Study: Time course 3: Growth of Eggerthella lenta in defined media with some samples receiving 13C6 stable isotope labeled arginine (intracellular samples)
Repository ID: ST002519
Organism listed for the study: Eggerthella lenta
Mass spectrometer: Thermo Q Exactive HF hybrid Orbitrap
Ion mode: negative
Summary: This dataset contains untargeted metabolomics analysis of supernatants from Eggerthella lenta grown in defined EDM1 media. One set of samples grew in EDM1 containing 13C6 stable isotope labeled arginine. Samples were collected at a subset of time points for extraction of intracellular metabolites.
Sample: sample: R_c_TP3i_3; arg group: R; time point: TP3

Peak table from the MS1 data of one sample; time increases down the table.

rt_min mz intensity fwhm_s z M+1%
8.58 494.059 1.9e4 4 - -
8.58 212.019 1.8e4 38 - -
8.58 98.954 1.4e4 6 - -
8.58 258.081 1.3e4 40 - -
8.60 299.048 1.7e5 5 1 7
8.60 217.064 1.3e5 3 - -
8.60 159.971 1.2e5 4 - -
8.60 262.998 1.1e5 5 - -
8.60 245.963 1.1e5 4 - -
8.60 367.034 1.1e5 4 - -
8.60 161.994 1.1e5 7 - -
8.60 223.994 1.0e5 7 - -
8.60 350.006 9.1e4 3 - -
8.60 211.990 9.0e4 3 - -
8.60 72.009 8.9e4 4 - -
8.60 368.040 7.2e4 4 - -
8.60 342.000 6.6e4 4 - -
8.60 436.028 6.4e4 4 - -
8.60 185.947 6.0e4 8 - -
8.60 231.865 5.2e4 6 1 15
8.60 242.969 5.0e4 4 - -
8.60 297.966 4.9e4 4 - -
8.60 209.078 4.1e4 3 - -
8.60 179.056 3.8e4 6 - -
8.60 247.034 3.5e4 5 - -
8.60 304.001 3.0e4 4 - -
8.60 259.995 2.5e4 4 - -
8.60 198.958 2.4e4 4 - -
8.60 370.041 2.1e4 4 - -
8.60 264.998 2.0e4 4 - -
8.60 360.974 1.9e4 6 - -
8.60 504.016 1.8e4 4 - -
8.60 114.949 1.7e4 5 - -
8.60 212.990 1.6e4 6 - -
8.60 290.037 1.4e4 3 - -
8.60 212.016 1.4e4 20 - -
8.60 257.001 1.4e4 7 - -
8.60 435.022 1.4e4 7 - -
8.60 85.999 1.3e4 4 - -
8.60 247.990 1.3e4 10 - -
8.60 142.960 1.3e4 4 - -
8.61 203.960 1.8e5 7 - -
8.61 290.969 1.0e5 4 - -
8.61 240.010 8.7e4 8 - -
8.61 298.974 8.5e4 5 - -
8.61 141.960 7.3e4 5 - -
8.61 376.991 7.1e4 6 - -
8.61 193.931 4.9e4 7 - -
8.61 203.937 4.1e4 6 - -
8.61 142.944 3.8e4 4 - -
8.61 362.876 3.5e4 7 - -
8.61 312.999 3.0e4 5 - -
8.61 258.979 2.7e4 6 - -
8.61 143.952 2.6e4 7 - -
8.61 184.963 2.5e4 6 - -
8.61 147.030 2.4e4 7 - -
8.61 323.038 2.4e4 4 - -
8.61 359.968 2.0e4 4 - -
8.61 325.993 1.8e4 5 - -
8.61 200.023 1.7e4 7 - -
8.61 160.971 1.6e4 4 - -
8.61 143.054 1.5e4 11 - -
8.61 327.994 1.3e4 4 - -
8.61 457.002 1.3e4 4 - -
8.62 233.930 1.6e5 8 1 8
8.62 188.942 1.3e5 8 1 13
8.62 243.953 7.0e4 7 - -
8.62 186.934 6.8e4 7 - -
8.62 390.871 5.3e4 23 1 30
8.62 157.931 4.3e4 7 - -
8.62 312.951 3.7e4 7 - -
8.62 163.991 3.4e4 7 - -
8.62 249.942 2.6e4 6 - -
8.62 195.929 1.7e4 5 - -
8.62 393.981 1.6e4 5 - -
8.62 324.987 1.6e4 7 - -
8.62 220.951 1.6e4 10 - -
8.62 154.928 1.5e4 21 - -
8.62 329.978 1.3e4 7 - -
8.62 282.946 1.3e4 6 - -
8.62 428.961 1.2e4 4 - -
8.63 89.025 1.8e5 8 - -
8.63 248.922 1.7e5 9 - -
8.63 91.000 2.3e4 7 - -
8.63 216.929 1.5e4 13 - -
8.63 126.031 1.4e4 13 - -
8.63 246.927 1.3e4 8 - -
8.63 378.991 1.2e4 6 - -
8.64 130.051 1.6e5 32 - -
8.64 111.020 1.6e5 39 - -
8.64 102.020 1.5e5 40 - -
8.64 68.996 7.7e4 57 - -
8.64 118.927 5.4e4 29 - -
8.64 140.986 3.8e4 51 - -
8.64 181.947 2.8e4 8 - -
8.64 203.104 2.6e4 74 - -
8.64 221.903 2.6e4 9 - -
8.64 311.941 1.5e4 7 - -
8.64 204.932 1.5e4 7 - -
8.64 301.937 1.4e4 10 - -
8.64 256.847 1.4e4 7 - -
8.64 229.981 1.4e4 7 - -
8.64 298.941 1.3e4 5 - -
8.64 165.023 1.3e4 7 - -
8.66 136.892 6.5e4 8 - -
8.66 197.963 4.8e4 7 - -
8.66 134.865 3.3e4 8 - -
8.66 249.966 3.1e4 7 - -
8.66 307.998 3.0e4 8 - -
8.66 271.948 2.9e4 5 - -
8.66 184.916 2.3e4 6 - -
8.66 317.953 2.3e4 5 - -
8.66 131.046 2.2e4 5 - -
8.66 187.889 1.6e4 20 - -
8.67 129.976 9.7e4 6 - -
8.67 223.909 5.7e4 8 - -
8.67 273.891 5.4e4 7 - -
8.67 258.916 4.0e4 5 - -
8.67 180.973 2.9e4 6 - -
8.67 135.895 2.6e4 7 - -
8.67 229.901 2.3e4 5 - -
8.67 102.957 2.3e4 6 - -
8.67 148.970 2.1e4 30 - -
8.67 339.935 1.8e4 4 - -
8.67 94.981 1.6e4 34 - -
8.67 232.945 1.4e4 7 - -
8.67 224.909 1.4e4 6 - -
8.67 189.858 1.3e4 5 - -
8.67 251.966 1.3e4 4 - -
8.67 316.947 1.3e4 5 - -
8.68 201.906 6.2e4 8 - -
8.68 132.868 4.2e4 7 - -
8.68 187.861 2.1e4 4 - -
8.68 192.900 1.9e4 6 - -
8.68 162.839 1.7e4 4 - -
8.68 170.833 1.3e4 4 - -
8.70 177.903 7.6e4 7 - -
8.70 273.071 4.3e4 3 - -
8.70 115.898 3.7e4 7 - -
8.70 161.914 3.4e4 7 - -
8.70 116.930 2.6e4 7 - -
8.70 171.911 2.1e4 9 - -
8.70 153.869 2.0e4 5 - -
8.70 207.919 1.7e4 6 - -
8.70 240.871 1.5e4 6 - -
8.70 294.831 1.4e4 6 - -
8.71 213.880 1.8e5 6 - -
8.71 231.024 1.7e5 3 - -
8.71 214.033 1.5e5 3 - -
8.71 245.971 1.2e5 3 - -
8.71 236.015 8.3e4 3 - -
8.71 215.877 7.4e4 6 - -
8.71 102.056 7.3e4 4 - -
8.71 266.005 6.4e4 3 - -
8.71 168.028 6.3e4 3 - -
8.71 160.936 6.1e4 34 - -
8.71 195.906 5.5e4 8 - -
8.71 183.971 4.6e4 3 - -
8.71 286.974 4.5e4 4 - -
8.71 313.958 4.5e4 3 - -
8.71 316.909 4.1e4 7 - -
8.71 285.964 4.1e4 3 - -
8.71 214.880 4.1e4 5 - -
8.71 204.005 3.5e4 3 - -
8.71 199.851 3.3e4 6 - -
8.71 304.003 2.8e4 3 - -
8.71 201.981 2.7e4 3 - -
8.71 253.006 2.7e4 3 - -
8.71 249.922 2.5e4 3 - -
8.71 287.987 2.4e4 3 - -
8.71 180.900 2.0e4 5 - -
8.71 381.947 2.0e4 5 - -
8.71 143.916 2.0e4 6 - -
8.71 257.820 1.8e4 4 - -
8.71 115.926 1.8e4 4 - -
8.71 144.926 1.6e4 7 - -
8.71 335.891 1.5e4 5 - -
8.71 247.971 1.4e4 2 - -
8.71 216.877 1.4e4 5 - -
8.71 101.981 1.3e4 6 - -
8.71 238.870 1.3e4 7 - -
8.71 141.002 1.2e4 16 - -
8.72 163.897 6.4e4 8 - -
8.72 165.894 2.8e4 7 - -
8.72 326.904 2.5e4 5 - -
8.72 159.939 1.6e4 34 - -
8.73 343.124 6.1e4 2 - -
8.73 310.064 5.1e4 2 - -
8.74 321.142 5.8e4 3 - -
8.74 158.939 1.5e4 18 - -
8.76 89.025 1.8e5 9 - -
8.76 129.936 1.4e5 7 - -
8.76 174.737 2.8e4 4 - -
8.76 147.927 2.5e4 17 - -
8.76 752.288 2.3e4 3 - -
8.76 173.443 2.3e4 4 - -
8.76 142.944 2.3e4 12 - -
8.76 213.014 2.2e4 4 - -
8.76 490.113 2.1e4 4 - -
8.76 135.011 1.9e4 10 - -
8.76 141.031 1.8e4 75 - -
8.76 175.930 1.8e4 12 - -
8.76 238.081 1.4e4 6 - -
8.77 175.086 1.5e5 4 - -
8.77 210.065 1.4e5 6 - -
8.77 578.200 1.3e5 4 1 31
8.77 101.934 1.2e5 11 - -
8.77 157.062 1.0e5 4 - -
8.77 288.082 9.9e4 5 - -
8.77 180.109 9.3e4 4 - -
8.77 568.244 7.4e4 4 1 30
8.77 355.205 6.3e4 4 - -
8.77 132.080 5.3e4 4 - -
8.77 87.297 5.2e4 4 - -
8.77 87.298 3.9e4 4 - -
8.77 136.099 3.8e4 4 - -
8.77 259.105 2.6e4 4 - -
8.77 469.144 2.6e4 6 - -
8.77 359.028 2.3e4 4 - -
8.77 179.105 2.3e4 4 - -
8.77 775.278 2.0e4 4 - -
8.77 491.126 1.7e4 6 - -
8.77 159.066 1.3e4 20 - -
8.77 116.012 1.3e4 22 - -
8.77 112.052 1.2e4 6 - -
8.78 230.024 9.4e4 6 - -
8.78 135.030 8.2e4 7 - -
8.78 231.868 4.3e4 10 - -
8.78 115.899 2.4e4 4 - -
8.78 315.017 1.9e4 4 - -
8.78 61.980 1.7e4 4 - -
8.79 449.109 9.4e4 6 1 20
8.79 294.048 7.7e4 8 - -
8.79 257.011 5.7e4 6 - -
8.79 212.063 5.5e4 6 - -
8.79 314.006 5.1e4 7 - -
8.79 231.999 4.2e4 7 - -
8.79 165.041 2.6e4 8 - -
8.79 456.144 2.4e4 6 - -
8.79 494.107 2.4e4 5 - -
8.79 128.063 1.3e4 30 - -
8.80 259.066 1.4e5 7 1 9
8.80 516.205 9.4e4 3 1 18
8.80 320.019 6.9e4 8 - -
8.80 232.047 4.1e4 7 - -
8.80 439.154 3.9e4 6 - -
8.80 439.081 3.8e4 4 - -
8.80 352.999 1.7e4 6 - -
8.80 517.097 1.5e4 7 - -
8.80 212.134 1.5e4 10 - -
8.80 429.125 1.3e4 6 - -
8.82 89.005 1.7e4 12 - -
8.82 234.044 1.7e4 7 - -
8.82 327.054 1.5e4 8 - -
8.82 85.947 1.5e4 10 - -
8.82 204.932 1.3e4 7 - -
8.83 248.922 1.1e5 9 1 11
8.83 310.064 7.3e4 5 - -
8.83 388.007 2.9e4 7 - -
8.83 378.051 2.1e4 6 - -
8.83 322.019 1.7e4 8 - -
8.83 326.037 1.2e4 10 - -
8.84 189.013 2.0e4 5 - -
8.84 144.943 1.4e4 25 - -
8.84 362.036 1.4e4 7 - -
8.85 273.891 4.8e4 11 1 26
8.87 144.891 1.6e4 10 - -
8.87 143.916 1.5e4 11 - -
8.87 238.870 1.4e4 22 - -
8.87 275.880 1.2e4 11 - -
8.88 377.086 1.2e5 7 1 12
8.88 455.103 8.8e4 5 1 18
8.88 177.903 7.5e4 23 - -
8.88 163.897 7.5e4 23 - -
8.88 223.909 6.3e4 23 - -
8.88 161.046 4.1e4 8 - -
8.88 299.919 4.0e4 24 - -
8.88 341.109 4.0e4 5 - -
8.88 459.045 3.6e4 4 1 18
8.88 165.894 2.7e4 23 - -
8.88 172.023 2.3e4 11 - -
8.88 441.034 2.1e4 4 - -
8.88 225.897 1.6e4 22 - -
8.88 112.963 1.6e4 26 - -
8.88 115.916 1.5e4 7 - -
8.88 523.090 1.5e4 5 - -
8.88 178.903 1.4e4 22 - -
8.88 172.958 1.2e4 22 - -
8.89 132.868 7.4e4 24 - -
8.89 195.906 3.5e4 22 - -
8.89 192.900 2.5e4 22 - -
8.89 316.909 2.0e4 21 - -
8.89 113.007 1.5e4 9 - -
8.89 128.072 1.3e4 13 - -
8.90 197.963 5.7e4 21 - -
8.90 144.955 1.8e4 20 - -
8.90 240.871 1.7e4 21 - -
8.90 239.903 1.6e4 22 - -
8.90 115.916 1.3e4 10 - -
8.91 136.892 6.9e4 24 - -
8.91 184.916 3.1e4 21 - -
8.91 170.833 2.5e4 19 - -
8.91 199.851 2.2e4 23 - -
8.91 294.831 1.7e4 23 - -
8.91 224.909 1.5e4 21 - -
8.91 172.831 1.3e4 13 - -
8.93 213.880 1.7e5 22 - -
8.93 215.877 7.1e4 21 - -
8.93 214.880 3.8e4 21 - -
8.93 335.891 2.2e4 22 - -
8.93 265.851 2.0e4 21 - -
8.93 237.871 1.2e4 15 - -
8.94 115.944 3.2e4 7 - -
8.94 121.944 2.4e4 21 - -
8.94 168.836 1.8e4 17 - -
8.94 160.842 1.8e4 21 - -
8.94 101.981 1.5e4 21 - -
8.94 212.133 1.4e4 4 - -
8.94 122.907 1.2e4 4 - -
8.95 167.997 5.1e4 6 - -
8.95 146.999 2.6e4 19 - -
8.95 140.918 2.2e4 9 - -
8.95 123.009 1.5e4 91 - -
8.95 100.937 1.4e4 8 - -
8.95 267.848 1.3e4 20 - -
8.97 197.890 1.4e4 19 - -
8.97 256.847 1.2e4 21 - -
8.98 115.898 3.4e4 17 - -
8.98 90.934 2.2e4 25 - -
8.98 174.887 1.3e4 18 - -
8.99 146.932 2.5e4 6 - -
9.00 144.892 1.6e4 18 - -
9.00 170.871 1.3e4 20 - -
9.02 169.834 1.4e4 16 - -
9.03 132.900 1.3e4 22 - -
9.04 323.029 4.7e4 5 - -
9.04 78.959 3.1e4 18 - -
9.04 113.009 1.6e4 12 - -
9.04 315.834 1.6e4 20 - -
9.06 180.973 4.0e4 21 - -
9.06 214.131 3.3e4 4 - -
9.06 115.945 3.0e4 8 - -
9.06 61.998 2.6e4 8 - -
9.06 115.927 1.6e4 9 - -
9.06 136.910 1.3e4 8 - -
9.06 317.831 1.3e4 21 - -
9.07 201.906 6.3e4 21 - -
9.07 134.865 4.4e4 24 - -
9.07 248.961 3.6e4 20 - -
9.07 229.901 3.2e4 20 - -
9.07 394.891 2.4e4 19 - -
9.07 285.909 1.9e4 22 - -
9.07 275.906 1.6e4 21 - -
9.08 129.976 1.7e5 21 - -
9.08 117.929 1.6e5 25 - -
9.08 113.926 1.1e5 9 - -
9.08 101.934 8.6e4 15 - -
9.08 119.947 7.4e4 21 - -
9.08 326.904 4.3e4 21 - -
9.08 102.957 3.6e4 19 - -
9.08 135.895 2.9e4 23 - -
9.08 260.916 2.2e4 18 - -
9.08 316.948 1.9e4 20 - -
9.08 167.837 1.3e4 14 - -
9.08 325.862 1.3e4 21 - -
9.09 192.929 5.4e4 25 - -
9.09 207.919 3.7e4 21 - -
9.09 180.900 3.1e4 20 - -
9.09 243.899 2.8e4 18 - -
9.09 187.861 2.7e4 21 - -
9.09 148.970 2.4e4 21 - -
9.09 147.963 1.4e4 21 - -
9.09 219.846 1.3e4 20 - -
9.11 258.916 5.8e4 21 - -
9.11 115.925 2.4e4 17 - -
9.11 146.934 2.3e4 15 - -
9.11 116.906 2.1e4 19 - -
9.11 162.839 1.9e4 21 - -
9.11 189.858 1.7e4 20 - -
9.11 112.964 1.6e4 17 - -
9.11 100.915 1.4e4 18 - -
9.11 159.887 1.3e4 21 - -
9.11 400.857 1.2e4 15 - -
9.12 255.822 3.6e4 20 - -
9.12 328.904 1.8e4 20 - -
9.12 448.026 1.3e4 3 - -
9.12 449.974 1.3e4 3 - -
9.13 350.049 1.9e5 5 1 14
9.13 372.031 4.5e4 4 - -
9.13 212.130 1.6e4 14 - -
9.15 257.819 3.6e4 19 - -
9.17 332.870 3.2e4 12 - -
9.17 154.928 3.1e4 11 - -
9.17 173.105 1.7e4 13 - -
9.17 300.932 1.3e4 8 - -
9.18 78.959 8.6e4 8 - -
9.18 181.947 8.5e4 12 - -
9.18 232.944 5.2e4 17 - -
9.18 264.882 4.5e4 12 - -
9.18 316.854 4.4e4 3 - -
